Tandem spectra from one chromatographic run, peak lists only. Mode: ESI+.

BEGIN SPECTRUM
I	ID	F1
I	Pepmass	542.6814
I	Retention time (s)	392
mass	relative abundance
526.0845	1
525.8940	2
525.1825	4
524.6954	1
524.2243	2
523.1428	4
510.7126	1
509.1357	2
508.0639	2
507.1711	2
506.0567	2
503.1403	1
500.6800	2
497.2800	2
459.2450	1
442.3568	7
441.3542	32
440.3449	100
408.9444	2
398.3933	8
385.8967	1
382.2669	2
381.3241	7
380.3398	20
367.2544	1
366.3380	4
354.2017	2
204.0980	2
END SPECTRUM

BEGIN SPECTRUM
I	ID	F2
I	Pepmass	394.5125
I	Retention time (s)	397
mass	relative abundance
381.2405	22
380.3823	26
379.2529	94
356.2721	14
351.2676	33
350.6781	21
320.0531	14
293.3030	22
284.1782	18
267.2166	38
265.0406	23
255.1112	15
247.0536	28
225.1563	44
223.0987	36
221.0844	21
212.9905	24
211.1156	23
207.0534	28
193.1731	14
184.9906	24
184.1150	17
181.0703	16
179.0241	26
173.0548	100
169.0531	29
155.0217	19
145.0527	19
END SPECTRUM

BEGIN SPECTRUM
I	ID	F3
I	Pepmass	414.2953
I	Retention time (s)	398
mass	relative abundance
412.3010	100
410.2495	5
406.6880	4
403.0227	4
398.3879	7
397.2340	26
396.2876	45
395.3049	6
394.9518	5
394.2553	10
393.4599	4
387.3430	5
384.2622	4
360.9905	3
354.2328	4
341.2319	6
340.2509	10
325.1451	8
313.2625	6
301.1882	4
282.1489	5
244.0961	10
243.1320	4
241.2092	4
178.2112	4
162.1475	6
155.0844	4
120.9906	5
END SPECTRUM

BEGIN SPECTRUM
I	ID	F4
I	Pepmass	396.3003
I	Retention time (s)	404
mass	relative abundance
394.3499	20
382.3549	21
381.2296	100
380.2268	21
378.0717	9
366.2887	9
352.2523	7
324.1225	14
269.1412	10
251.1578	7
250.2409	6
241.1988	6
237.0983	5
235.1781	10
211.0996	14
206.0761	11
195.1461	7
193.0218	7
173.0770	10
161.1678	8
159.1245	12
147.0553	7
146.1112	5
145.1823	8
143.0844	6
142.1762	5
135.1467	6
126.1131	5
END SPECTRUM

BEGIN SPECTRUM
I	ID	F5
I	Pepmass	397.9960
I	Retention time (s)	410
mass	relative abundance
396.3049	40
383.3521	48
382.4636	28
382.2369	17
381.3341	14
368.1795	56
339.0530	19
328.2360	27
327.2681	100
253.1183	26
231.1784	19
229.1471	26
225.1545	51
213.1467	43
212.0663	49
211.0529	17
187.1157	42
183.1467	15
171.1023	27
167.0531	19
157.0669	21
150.1103	53
147.1153	18
146.1750	46
133.1781	26
131.0555	21
127.0212	16
118.9456	33
END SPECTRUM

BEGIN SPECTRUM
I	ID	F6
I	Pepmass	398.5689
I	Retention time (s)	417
mass	relative abundance
396.3343	100
383.2608	18
382.2476	12
381.2064	7
342.2978	12
340.1974	4
328.2971	6
327.2726	11
308.9602	5
253.1193	29
225.1544	3
224.0445	3
199.2040	4
197.0436	10
175.0835	7
169.0435	4
159.1640	7
157.0815	17
155.0975	4
151.1147	4
150.1473	5
147.0923	13
145.1089	13
144.1064	4
142.1161	4
141.0670	4
133.1112	5
126.1331	13
END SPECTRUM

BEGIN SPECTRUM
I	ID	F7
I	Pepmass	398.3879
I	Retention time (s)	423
mass	relative abundance
396.2991	100
390.1785	4
383.2938	5
382.2442	7
381.2646	7
380.3200	6
379.9916	4
375.2415	4
363.2115	6
338.0616	5
336.3971	4
335.8975	3
328.3344	6
327.2729	14
324.2094	4
309.9127	4
253.1590	10
225.0596	4
199.1783	6
197.1439	5
185.1665	5
159.0923	6
157.1038	13
145.1199	6
143.1514	6
141.1494	4
133.0565	6
128.0363	8
END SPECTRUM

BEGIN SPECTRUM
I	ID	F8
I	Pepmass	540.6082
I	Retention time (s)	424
mass	relative abundance
536.2111	6
532.3475	4
531.2192	7
527.4218	4
524.1963	8
523.1795	18
522.4755	7
522.2437	15
521.6330	10
521.2301	5
521.0286	10
520.5100	5
505.7858	4
504.2293	8
503.7151	5
503.2021	5
502.9266	8
493.0361	6
481.2473	8
477.2120	5
442.3087	7
441.3613	23
440.3694	100
430.3979	5
428.3528	6
394.3081	5
380.3098	13
319.1261	5
END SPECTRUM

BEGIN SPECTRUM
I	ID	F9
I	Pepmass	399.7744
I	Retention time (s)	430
mass	relative abundance
383.2545	100
382.3282	74
381.3185	40
381.0117	41
377.6782	36
353.0845	19
338.1470	33
337.1781	23
307.1331	24
273.2401	21
255.1381	44
253.1619	62
230.1471	22
199.1033	23
187.0531	29
184.1156	28
183.1420	32
174.1279	41
173.1068	35
169.0588	44
162.1685	25
161.0347	32
157.0843	28
147.1732	32
129.0949	52
128.0600	36
126.1082	31
119.0832	21
END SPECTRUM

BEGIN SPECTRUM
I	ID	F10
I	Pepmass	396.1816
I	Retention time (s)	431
mass	relative abundance
394.2377	100
386.0605	37
384.0731	61
381.2294	60
380.3537	46
379.0119	40
377.3247	36
377.1200	73
376.1257	64
367.8966	32
359.3247	32
339.0693	42
335.9927	36
335.0062	80
326.2744	34
307.0201	40
285.2735	45
253.2130	37
237.0931	66
209.0895	32
173.0710	38
171.0978	81
166.9898	36
166.1720	78
159.1142	33
157.1581	36
152.0805	41
150.1102	40
END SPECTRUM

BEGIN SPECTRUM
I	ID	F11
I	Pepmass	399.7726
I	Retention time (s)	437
mass	relative abundance
391.4347	40
388.6501	38
383.7072	38
383.3047	100
382.3322	47
380.9747	48
380.2280	60
375.3322	45
373.2330	31
370.9626	30
368.1530	33
363.0581	70
356.8970	32
349.7405	33
328.2245	34
310.9382	47
310.0529	33
307.1097	43
300.1908	39
299.9042	46
271.1834	53
263.0845	33
254.2459	35
254.0535	35
198.0381	36
197.0796	29
161.1801	62
145.1220	64
END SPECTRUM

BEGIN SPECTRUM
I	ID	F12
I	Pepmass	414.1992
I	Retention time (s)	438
mass	relative abundance
412.3711	26
404.9919	10
401.1472	8
400.0248	8
398.2311	18
397.2559	50
396.2612	100
395.2404	29
394.2581	47
384.1148	12
383.2226	32
382.3482	12
382.2509	87
372.2097	10
355.0231	9
341.3459	8
320.6781	9
302.0679	12
298.2724	8
295.0843	8
272.2009	21
205.1665	9
204.1769	71
191.1288	9
189.0659	12
178.2079	8
165.0275	9
150.1282	100
END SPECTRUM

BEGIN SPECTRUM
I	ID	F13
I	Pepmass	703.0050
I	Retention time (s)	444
mass	relative abundance
684.3401	6
658.0453	2
641.8313	2
632.7720	2
589.3367	6
589.0591	2
588.3129	44
587.3361	100
561.3848	4
560.3264	5
559.3838	8
475.2592	4
474.2493	5
440.2678	5
439.2547	21
379.3310	2
379.1868	7
378.1927	32
377.2394	91
376.3971	3
327.1783	4
326.1616	18
324.1422	4
265.1021	12
264.1172	28
237.2099	4
236.1819	12
211.1983	4
END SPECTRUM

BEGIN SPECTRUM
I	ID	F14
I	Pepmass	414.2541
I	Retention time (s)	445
mass	relative abundance
412.2895	7
405.7549	2
404.8115	6
398.3716	3
397.3436	4
396.3495	5
396.1501	5
395.3237	7
395.0399	10
394.2844	29
391.1734	2
382.3165	3
377.1750	2
376.2913	2
371.9567	2
349.1087	6
348.1749	15
338.9425	3
313.1326	3
298.1660	7
297.2457	12
269.1482	4
235.1472	2
230.1497	12
229.1386	100
204.1037	3
183.0837	2
150.1387	6
END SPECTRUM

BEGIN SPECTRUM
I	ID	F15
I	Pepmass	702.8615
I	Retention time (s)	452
mass	relative abundance
701.2885	27
685.5651	10
684.7952	9
684.3101	14
683.7733	9
683.3152	11
679.2763	10
665.1196	9
655.9703	11
654.9930	15
641.1955	11
589.3148	9
588.4624	9
588.2495	44
587.3734	100
560.3846	30
559.3062	20
474.2580	9
440.2588	11
439.3065	22
379.2260	11
378.2205	41
377.2134	75
326.1772	24
324.1460	10
265.1667	17
264.1888	34
236.1961	10
END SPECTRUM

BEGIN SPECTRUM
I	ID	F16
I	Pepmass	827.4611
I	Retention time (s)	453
mass	relative abundance
810.4116	19
809.9937	8
809.4705	22
808.5138	15
803.3344	8
792.5445	8
792.2720	8
791.3766	15
715.3878	58
714.3885	100
713.3848	92
696.3330	9
695.3804	8
599.3660	15
598.3091	10
581.3115	12
572.3212	13
571.3254	10
570.3678	8
536.2980	8
530.1858	12
435.3286	12
434.2172	10
377.2376	15
354.2177	7
297.1866	9
274.1860	8
229.1810	8
END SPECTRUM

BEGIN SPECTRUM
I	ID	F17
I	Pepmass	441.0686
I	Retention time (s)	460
mass	relative abundance
424.3298	10
424.1544	12
423.2419	84
422.2589	17
422.0476	16
421.2330	100
412.1822	10
411.3024	13
410.1462	9
409.2373	13
405.2293	38
404.2501	15
403.2213	15
395.2080	9
393.2042	14
387.2924	13
353.2102	10
343.1951	9
335.1785	25
317.1689	10
311.2363	12
300.1375	9
293.1119	9
281.2113	9
279.1279	11
265.1772	10
261.1104	12
243.1373	23
END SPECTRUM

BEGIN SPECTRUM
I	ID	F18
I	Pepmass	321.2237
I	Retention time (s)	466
mass	relative abundance
318.7405	3
303.7249	5
303.1294	20
302.2890	4
302.0293	6
301.1609	13
300.8524	6
297.8204	5
293.3317	3
292.0234	3
281.7718	4
277.1827	3
275.1517	3
254.1465	3
253.0255	4
245.1551	4
243.1913	4
233.9818	3
233.0660	100
231.1452	4
220.0332	13
218.9889	3
213.0306	4
202.9288	3
199.0268	4
173.8969	4
160.1447	3
110.9887	4
END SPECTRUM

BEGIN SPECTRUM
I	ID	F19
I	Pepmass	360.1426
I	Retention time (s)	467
mass	relative abundance
349.8078	3
343.1863	7
342.1656	100
341.1465	8
340.1797	8
338.1967	2
332.1840	41
330.2124	3
324.2083	2
318.2438	3
314.9876	4
302.9623	2
300.1640	3
290.1223	3
288.1473	3
272.1558	3
248.0417	3
219.9984	2
205.1874	6
189.0939	2
186.0643	4
184.0434	3
177.1719	14
175.1388	15
170.0925	5
155.9553	3
133.1463	3
130.0938	4
END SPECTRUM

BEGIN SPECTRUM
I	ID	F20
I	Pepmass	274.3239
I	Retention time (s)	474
mass	relative abundance
265.8346	6
263.1839	6
262.8030	9
259.0530	6
256.2316	100
255.0380	17
254.7719	6
251.8660	5
250.8658	15
232.9590	6
228.9549	8
228.1874	5
215.0216	7
212.9613	5
190.9336	5
173.0845	7
171.0216	5
159.0842	7
145.0236	5
144.1178	17
102.1413	34
END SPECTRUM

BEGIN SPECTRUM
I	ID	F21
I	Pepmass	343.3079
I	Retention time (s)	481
mass	relative abundance
339.7857	3
325.8789	3
325.1255	12
324.2433	7
323.2238	4
307.0477	14
301.0847	4
300.1611	8
299.1919	6
297.1699	4
289.0654	4
288.0552	14
286.0876	5
282.9941	3
274.1072	3
258.1394	3
246.1420	5
241.2295	7
240.2054	100
229.0749	3
228.0630	4
227.0559	3
223.1371	3
213.1320	4
211.1360	3
201.1737	3
170.0797	3
145.1256	4
END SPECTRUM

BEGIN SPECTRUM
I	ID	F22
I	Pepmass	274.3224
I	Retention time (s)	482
mass	relative abundance
263.1097	7
257.9160	16
256.2468	92
255.9376	11
255.1736	28
254.2110	100
249.8533	14
245.1357	8
235.1105	7
230.1436	10
220.9887	10
217.1725	10
213.1180	8
212.1171	7
188.2061	10
144.0682	31
102.0999	10
END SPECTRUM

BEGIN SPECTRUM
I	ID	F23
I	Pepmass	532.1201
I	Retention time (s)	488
mass	relative abundance
523.2014	29
522.7341	12
522.1178	11
518.2752	29
517.7635	79
508.2043	16
493.7750	15
484.2530	20
482.2589	18
480.3083	26
470.3032	15
468.7448	18
457.2996	19
456.2674	100
425.7094	15
411.2281	16
383.3344	12
358.1324	12
357.1090	11
340.1296	12
339.2658	41
311.1420	22
297.2091	17
296.1184	16
287.2404	12
286.1536	51
268.1281	16
256.0259	11
END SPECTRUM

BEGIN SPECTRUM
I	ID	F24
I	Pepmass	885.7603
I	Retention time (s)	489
mass	relative abundance
666.4062	22
665.3926	100
664.9671	2
560.3004	6
553.2821	3
552.3407	18
440.3062	4
439.3234	34
340.2202	4
327.2525	2
326.2086	26
END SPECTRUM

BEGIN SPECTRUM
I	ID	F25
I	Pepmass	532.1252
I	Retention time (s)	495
mass	relative abundance
522.8124	30
519.3218	21
518.2822	58
517.8036	100
515.3408	22
512.2341	26
509.3084	16
503.2029	17
502.2061	40
498.2465	24
486.1264	16
482.7409	15
482.1748	38
470.2366	33
466.2142	15
456.1974	68
452.3103	19
438.2704	29
409.2428	32
397.3384	17
385.2136	24
357.2827	25
339.1841	27
298.1198	15
286.1788	34
268.1741	21
227.1533	20
199.1385	16
END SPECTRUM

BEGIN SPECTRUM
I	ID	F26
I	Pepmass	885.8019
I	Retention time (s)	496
mass	relative abundance
876.5220	1
802.0846	1
666.3860	17
665.3993	100
664.8304	1
560.2876	4
559.9254	1
553.3301	3
552.3638	19
440.3339	4
439.2866	32
340.1967	5
327.2025	2
326.2056	16
END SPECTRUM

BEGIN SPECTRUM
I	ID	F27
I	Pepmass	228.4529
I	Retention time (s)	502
mass	relative abundance
216.0216	15
209.1313	85
203.9771	9
199.9910	13
198.2094	9
192.2032	9
191.1538	100
187.9284	18
186.8657	10
186.1120	13
185.9474	26
175.1079	25
157.1155	10
154.1783	21
146.9594	16
143.0046	16
129.1091	15
127.1415	25
113.0218	13
END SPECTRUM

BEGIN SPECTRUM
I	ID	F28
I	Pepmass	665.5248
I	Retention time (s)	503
mass	relative abundance
663.4738	16
649.0329	16
648.1349	15
647.1105	22
646.3813	12
645.9384	23
639.9608	16
608.7729	14
605.9973	12
597.5368	13
567.4638	13
564.0219	14
554.3979	14
553.3061	47
552.3115	100
550.3669	15
544.1442	14
461.2709	14
453.3117	24
440.3796	23
440.1169	22
439.2856	88
340.1808	47
339.2717	13
327.2910	21
326.2004	87
315.9906	13
255.0473	26
END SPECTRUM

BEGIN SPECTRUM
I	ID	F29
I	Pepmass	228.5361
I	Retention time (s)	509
mass	relative abundance
219.0674	67
217.0425	59
216.2711	38
210.2560	48
208.9664	100
205.1447	50
199.0858	54
192.1437	50
191.2095	59
190.9090	43
188.0772	34
186.8726	33
186.2267	31
185.9999	78
END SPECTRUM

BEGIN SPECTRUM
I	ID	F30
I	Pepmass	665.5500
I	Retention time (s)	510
mass	relative abundance
663.3779	60
657.7305	25
649.1558	24
648.1107	38
647.4135	28
647.1522	76
646.0807	48
641.5123	24
632.1399	27
631.4148	30
630.2042	33
629.0044	29
621.2902	25
609.3351	34
608.2655	54
607.4528	31
607.2544	92
606.3428	42
591.3114	31
552.3001	90
551.2511	33
544.3735	46
453.2082	30
440.3334	30
439.3055	53
340.2346	24
326.2558	100
255.0854	30
END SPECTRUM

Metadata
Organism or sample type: Fungi
Mass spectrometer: amaZon X
Preparation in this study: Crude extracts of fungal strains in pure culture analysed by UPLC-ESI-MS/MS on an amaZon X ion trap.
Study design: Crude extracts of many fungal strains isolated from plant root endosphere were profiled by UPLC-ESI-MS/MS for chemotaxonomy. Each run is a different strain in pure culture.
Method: UPLC-ESI-MS/MS, amaZon X
Setting: root endosphere isolate
Material: crude extract of pure fungal culture
Study: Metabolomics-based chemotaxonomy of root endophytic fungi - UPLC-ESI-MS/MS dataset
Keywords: Endophytes, Fungi
